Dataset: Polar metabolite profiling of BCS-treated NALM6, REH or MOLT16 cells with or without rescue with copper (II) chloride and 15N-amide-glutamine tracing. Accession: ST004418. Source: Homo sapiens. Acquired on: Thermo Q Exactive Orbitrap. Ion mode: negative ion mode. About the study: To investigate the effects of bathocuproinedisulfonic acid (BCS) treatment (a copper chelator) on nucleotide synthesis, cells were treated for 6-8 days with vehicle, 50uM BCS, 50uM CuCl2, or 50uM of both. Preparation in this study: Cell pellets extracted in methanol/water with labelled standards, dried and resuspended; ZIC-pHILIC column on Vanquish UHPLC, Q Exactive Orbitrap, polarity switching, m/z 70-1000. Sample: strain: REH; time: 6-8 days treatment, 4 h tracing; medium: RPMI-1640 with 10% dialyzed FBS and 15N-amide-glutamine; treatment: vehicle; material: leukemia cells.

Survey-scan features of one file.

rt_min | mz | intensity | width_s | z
19.06 | 655.291 | 2.4e5 | 13 | 2
19.06 | 228.843 | 2.3e5 | 12 | -
19.08 | 453.851 | 2.5e6 | 20 | -
19.08 | 526.830 | 1.7e6 | 19 | 1
19.08 | 442.866 | 1.0e6 | 25 | -
19.08 | 683.441 | 1.0e6 | 9 | -
19.08 | 362.892 | 5.5e5 | 26 | -
19.08 | 315.402 | 4.1e5 | 16 | -
19.08 | 454.353 | 3.1e5 | 21 | -
19.08 | 567.832 | 1.6e5 | 13 | -
19.08 | 401.370 | 2.5e6 | 20 | -
19.08 | 877.709 | 1.8e6 | 26 | -
19.08 | 164.966 | 1.7e6 | 29 | -
19.08 | 416.900 | 1.6e6 | 22 | -
19.08 | 633.296 | 1.2e6 | 16 | -
19.08 | 719.264 | 1.1e6 | 20 | -
19.08 | 295.406 | 1.1e6 | 22 | -
19.08 | 950.687 | 1.1e6 | 26 | -
19.08 | 613.299 | 1.0e6 | 20 | 1
19.08 | 864.719 | 8.8e5 | 25 | -
19.08 | 156.956 | 7.2e5 | 22 | -
19.08 | 246.899 | 6.7e5 | 29 | -
19.08 | 825.228 | 6.1e5 | 19 | -
19.08 | 845.224 | 5.8e5 | 14 | 2
19.08 | 91.640 | 5.8e5 | 22 | -
19.08 | 719.096 | 4.6e5 | 9 | -
19.08 | 468.856 | 4.3e5 | 17 | -
19.08 | 378.887 | 4.1e5 | 19 | -
19.08 | 246.943 | 2.7e5 | 13 | -
19.08 | 354.860 | 2.1e5 | 22 | -
19.08 | 401.077 | 1.7e5 | 8 | -
19.10 | 666.282 | 9.8e5 | 21 | 2
19.10 | 580.314 | 6.5e5 | 19 | -
19.10 | 696.772 | 4.6e5 | 18 | -
19.11 | 96.989 | 2.6e6 | 38 | -
19.11 | 309.952 | 2.0e6 | 28 | 1
19.11 | 441.865 | 2.0e6 | 25 | -
19.11 | 203.988 | 1.8e6 | 33 | -
19.11 | 838.057 | 1.1e6 | 17 | -
19.11 | 789.405 | 9.2e5 | 30 | -
19.11 | 164.979 | 6.9e5 | 35 | -
19.11 | 792.242 | 6.0e5 | 23 | -
19.11 | 878.210 | 5.5e5 | 23 | -
19.11 | 375.924 | 5.1e5 | 20 | -
19.11 | 648.119 | 4.5e5 | 12 | -
19.11 | 653.796 | 4.3e5 | 13 | -
19.11 | 165.975 | 3.6e5 | 17 | -
19.11 | 481.888 | 3.0e5 | 19 | -
19.11 | 91.638 | 2.4e5 | 29 | -
19.11 | 161.953 | 2.3e5 | 6 | -
19.11 | 315.903 | 2.3e5 | 19 | -
19.11 | 70.313 | 2.2e5 | 6 | -
19.11 | 128.001 | 2.1e5 | 12 | -
19.11 | 732.427 | 2.1e5 | 9 | -
19.11 | 100.219 | 2.0e5 | 26 | -
19.12 | 686.278 | 9.6e5 | 20 | -
19.12 | 270.929 | 6.3e5 | 28 | -
19.12 | 400.891 | 5.3e5 | 22 | -
19.13 | 507.837 | 1.3e6 | 26 | -
19.13 | 860.047 | 1.1e6 | 17 | -
19.13 | 508.836 | 8.2e5 | 18 | -
19.13 | 895.370 | 8.2e5 | 26 | -
19.13 | 633.796 | 6.7e5 | 17 | -
19.13 | 772.747 | 5.0e5 | 25 | -
19.13 | 420.865 | 4.9e5 | 3 | -
19.13 | 294.918 | 4.2e5 | 25 | -
19.13 | 334.880 | 4.1e5 | 28 | -
19.13 | 707.771 | 4.0e5 | 19 | -
19.13 | 789.739 | 3.7e5 | 10 | -
19.13 | 588.837 | 3.4e5 | 22 | -
19.13 | 454.854 | 2.6e5 | 19 | -
19.13 | 73.978 | 2.5e5 | 7 | -
19.13 | 268.940 | 2.2e5 | 4 | -
19.13 | 83.726 | 2.1e5 | 28 | -
19.13 | 82.087 | 2.0e5 | 6 | -
19.13 | 641.777 | 1.9e5 | 3 | -
19.13 | 803.405 | 1.9e5 | 7 | -
19.13 | 402.373 | 1.8e5 | 22 | -
19.13 | 73.728 | 1.8e5 | 26 | -
19.13 | 86.025 | 1.7e5 | 6 | -
19.13 | 102.991 | 1.6e5 | 7 | -
19.15 | 692.783 | 2.6e5 | 19 | -
19.15 | 970.683 | 9.2e5 | 22 | -
19.15 | 163.017 | 4.5e5 | 7 | -
19.15 | 944.021 | 4.3e5 | 9 | -
19.15 | 527.331 | 4.1e5 | 7 | -
19.15 | 372.894 | 3.6e5 | 19 | -
19.15 | 229.024 | 3.5e5 | 7 | -
19.15 | 931.193 | 3.1e5 | 12 | -
19.15 | 225.970 | 2.7e5 | 12 | -
19.15 | 860.382 | 2.6e5 | 10 | -
19.15 | 101.990 | 2.3e5 | 17 | -
19.15 | 838.392 | 2.2e5 | 9 | -
19.15 | 661.450 | 2.2e5 | 19 | -
19.15 | 417.863 | 2.0e5 | 7 | -
19.15 | 335.059 | 1.9e5 | 4 | -
19.15 | 123.005 | 1.9e5 | 28 | -
19.15 | 189.009 | 1.6e5 | 12 | -
19.15 | 646.788 | 1.6e5 | 7 | -
19.18 | 189.944 | 1.5e6 | 32 | -
